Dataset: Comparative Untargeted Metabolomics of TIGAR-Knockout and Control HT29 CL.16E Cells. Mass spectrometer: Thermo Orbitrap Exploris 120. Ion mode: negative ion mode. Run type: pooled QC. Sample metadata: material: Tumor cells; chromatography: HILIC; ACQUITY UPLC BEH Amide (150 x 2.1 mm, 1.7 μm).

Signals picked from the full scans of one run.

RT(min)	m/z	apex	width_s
8.84	119.0228	1.2e5	4
8.85	93.0094	3.3e5	6
8.86	137.9405	4.2e5	3
8.87	87.0451	2.7e5	5
8.87	89.0428	4.9e5	2
8.87	94.9769	2.9e5	8
8.88	85.0295	3.7e5	6
8.90	98.0247	1.2e5	3
8.90	137.9406	5.0e5	3
8.90	85.0297	3.9e5	2
8.91	112.0517	7.5e5	2
8.91	120.0166	5.1e5	6
8.91	96.9849	2.7e5	2
8.91	89.0244	2.3e5	6
8.91	89.0428	4.7e5	2
8.91	134.9731	3.3e5	6
8.92	98.0247	1.1e5	1
8.93	135.0425	3.1e5	5
8.93	112.0516	7.2e5	2
8.93	91.0302	3.0e5	5
8.94	87.0451	2.8e5	3
8.94	85.9996	2.0e5	21
8.94	80.0016	2.0e5	5
8.94	109.0156	1.4e5	2
8.95	137.9405	6.2e5	3
8.95	96.9848	2.9e5	3
8.95	119.0228	1.1e5	7
8.95	89.0244	1.9e5	2
8.95	98.0247	1.2e5	5
8.96	78.9743	1.0e5	24
8.97	94.9767	3.0e5	6
8.97	87.0451	2.9e5	2
8.97	80.0016	1.9e5	3
8.97	74.0247	8.0e4	6
8.98	94.9771	2.8e5	7
8.99	89.0428	4.5e5	4
8.99	134.9731	3.1e5	8
9.00	73.0295	9.3e4	3
9.01	76.9673	1.1e5	5
9.01	93.0095	5.2e5	7
9.02	146.9661	3.4e5	23
9.02	87.0451	3.0e5	3
9.02	119.0228	1.1e5	10
9.03	85.0295	5.2e5	5
9.04	137.9406	9.6e5	5
9.04	93.0094	3.3e5	2
9.04	78.9189	9.0e4	15
9.04	85.0295	5.4e5	1
9.04	119.0347	2.0e5	18
9.05	89.0428	4.5e5	2
9.05	87.0451	3.1e5	3
9.05	91.0221	2.4e5	3
9.05	105.9894	9.4e4	18
9.05	80.0016	2.0e5	3
9.05	81.0458	1.1e5	20
9.05	73.0295	1.0e5	4
9.06	94.9769	3.3e5	6
9.06	96.9848	2.8e5	15
9.06	112.0153	2.7e5	9
9.06	144.9674	2.1e5	2
9.06	89.0244	2.1e5	7
9.06	109.0156	1.7e5	7
9.06	107.0170	1.6e5	47
9.07	85.0295	5.4e5	2
9.07	134.8947	1.3e5	9
9.07	91.0221	2.1e5	6
9.08	93.0207	9.9e5	16
9.08	77.9696	7.1e5	4
9.08	112.0516	6.2e5	6
9.08	80.0016	2.1e5	6
9.09	109.9421	2.5e5	11
9.09	87.0087	1.7e5	23
9.10	112.0153	2.5e5	2
9.10	93.0095	7.3e5	6
9.10	91.0302	4.0e5	5
9.10	144.9674	3.5e5	4
9.10	85.0043	2.6e5	12
9.10	79.0301	9.8e4	14
9.10	102.0097	8.1e4	2
9.12	93.0207	1.0e6	2
9.12	89.0428	3.8e5	5
9.12	91.0302	2.8e5	2
9.12	78.9188	1.4e5	3
9.12	96.9773	8.1e5	5
9.13	80.9652	1.8e5	14
9.13	95.9761	3.4e5	5
9.14	105.9894	1.2e5	6
9.14	118.0047	9.7e4	14
9.14	122.9758	1.5e5	6
9.14	98.0247	1.4e5	9
9.15	77.9696	5.7e5	7
9.15	109.9420	4.4e5	4
9.15	80.9652	2.4e5	2
9.15	94.9867	7.9e4	5
9.15	120.0166	4.5e5	35
9.15	134.9732	4.2e5	7
9.15	89.0428	3.7e5	3
9.15	80.9168	2.4e5	5
9.15	159.0095	2.1e5	59
9.15	100.0040	1.2e5	10
